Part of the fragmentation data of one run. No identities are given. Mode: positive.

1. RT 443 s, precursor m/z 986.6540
peak & m/e & int \\
1 & 104.1091 & 73 \\
2 & 341.3035 & 359 \\
3 & 342.3060 & 196 \\
4 & 464.3119 & 188 \\
5 & 466.3201 & 82 \\
6 & 482.3207 & 999 \\
7 & 483.3254 & 321 \\
8 & 524.3698 & 109 \\
9 & 546.3469 & 290 \\
10 & 547.3657 & 87 \\

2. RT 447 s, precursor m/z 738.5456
peak & m/e & int \\
1 & 135.1245 & 81 \\
2 & 184.0753 & 999 \\
3 & 185.1278 & 92 \\
4 & 186.0798 & 69 \\
5 & 361.2703 & 207 \\
6 & 362.2668 & 57 \\
7 & 365.1051 & 66 \\
8 & 366.1925 & 59 \\
9 & 601.5173 & 112 \\
10 & 696.4922 & 69 \\

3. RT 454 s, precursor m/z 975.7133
peak & m/e & int \\
1 & 104.1120 & 23 \\
2 & 448.3113 & 23 \\
3 & 466.3227 & 121 \\
4 & 508.3716 & 86 \\
5 & 509.3760 & 25 \\
6 & 510.2981 & 77 \\
7 & 510.3893 & 999 \\
8 & 511.3895 & 300 \\
9 & 630.6196 & 40 \\
10 & 631.6121 & 27 \\

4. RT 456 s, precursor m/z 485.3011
peak & m/e & int \\
1 & 104.1134 & 70 \\
2 & 176.9960 & 131 \\
3 & 312.3301 & 68 \\
4 & 341.3101 & 158 \\
5 & 342.3036 & 61 \\
6 & 427.2586 & 88 \\
7 & 445.2682 & 999 \\
8 & 446.2883 & 68 \\
9 & 482.3185 & 75 \\
10 & 482.3655 & 70 \\

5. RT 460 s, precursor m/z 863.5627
peak & m/e & int \\
1 & 137.1379 & 94 \\
2 & 184.0723 & 309 \\
3 & 208.0008 & 129 \\
4 & 341.3063 & 110 \\
5 & 520.5030 & 204 \\
6 & 602.5237 & 98 \\
7 & 603.5344 & 999 \\
8 & 604.5363 & 697 \\
9 & 605.5441 & 809 \\
10 & 606.5562 & 131 \\

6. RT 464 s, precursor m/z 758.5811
peak & m/e & int \\
1 & 138.0592 & 51 \\
2 & 168.0674 & 68 \\
3 & 184.0741 & 999 \\
4 & 185.0776 & 63 \\
5 & 204.0866 & 53 \\
6 & 264.2661 & 111 \\
7 & 274.0910 & 107 \\
8 & 292.1017 & 33 \\
9 & 366.1400 & 52 \\
10 & 520.5064 & 43 \\

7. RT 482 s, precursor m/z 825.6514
peak & m/e & int \\
1 & 184.0742 & 999 \\
2 & 185.0800 & 47 \\
3 & 524.6403 & 23 \\
4 & 683.5755 & 26 \\
5 & 741.4708 & 24 \\
6 & 821.6124 & 70 \\
7 & 821.6685 & 28 \\
8 & 822.6360 & 278 \\
9 & 823.6415 & 139 \\
10 & 825.6621 & 120 \\

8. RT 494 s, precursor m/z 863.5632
peak & m/e & int \\
1 & 184.0748 & 652 \\
2 & 185.0769 & 189 \\
3 & 337.2754 & 193 \\
4 & 520.4724 & 129 \\
5 & 601.5215 & 178 \\
6 & 603.5278 & 999 \\
7 & 604.5443 & 375 \\
8 & 605.5425 & 534 \\
9 & 606.5563 & 137 \\
10 & 747.6264 & 147 \\

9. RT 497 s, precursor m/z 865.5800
peak & m/e & int \\
1 & 93.1220 & 64 \\
2 & 184.0736 & 719 \\
3 & 184.1570 & 91 \\
4 & 265.2714 & 74 \\
5 & 363.2916 & 112 \\
6 & 603.5322 & 999 \\
7 & 604.5338 & 403 \\
8 & 605.5490 & 533 \\
9 & 606.5540 & 119 \\
10 & 862.6138 & 70 \\

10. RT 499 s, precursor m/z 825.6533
peak & m/e & int \\
1 & 184.0740 & 999 \\
2 & 185.0751 & 40 \\
3 & 292.1045 & 17 \\
4 & 762.5548 & 18 \\
5 & 763.5513 & 22 \\
6 & 765.5767 & 21 \\
7 & 821.6173 & 35 \\
8 & 822.6273 & 204 \\
9 & 823.6378 & 161 \\
10 & 825.6493 & 147 \\

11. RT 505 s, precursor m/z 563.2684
peak & m/e & int \\
1 & 86.1006 & 107 \\
2 & 104.1080 & 133 \\
3 & 184.0701 & 236 \\
4 & 282.2871 & 309 \\
5 & 310.3080 & 100 \\
6 & 501.3279 & 112 \\
7 & 501.3611 & 122 \\
8 & 504.2477 & 157 \\
9 & 505.2523 & 114 \\
10 & 563.2649 & 999 \\

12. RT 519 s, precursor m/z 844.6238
peak & m/e & int \\
1 & 147.0211 & 52 \\
2 & 184.0748 & 999 \\
3 & 185.0797 & 102 \\
4 & 265.2521 & 72 \\
5 & 656.5652 & 58 \\
6 & 660.5419 & 52 \\
7 & 663.5685 & 69 \\
8 & 785.5304 & 67 \\
9 & 788.5478 & 60 \\
10 & 844.6341 & 59 \\

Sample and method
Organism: Homo sapiens
Acquired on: maXis
Run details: extract: ethyl acetate and methanol; clinical group: cystic fibrosis; method: Bruker maXis Impact II, C18 reversed-phase LC-MS/MS; material: sputum
Study: Longitudinal CF Sputum Samples
Keywords: Cystic Fibrosis
Accession: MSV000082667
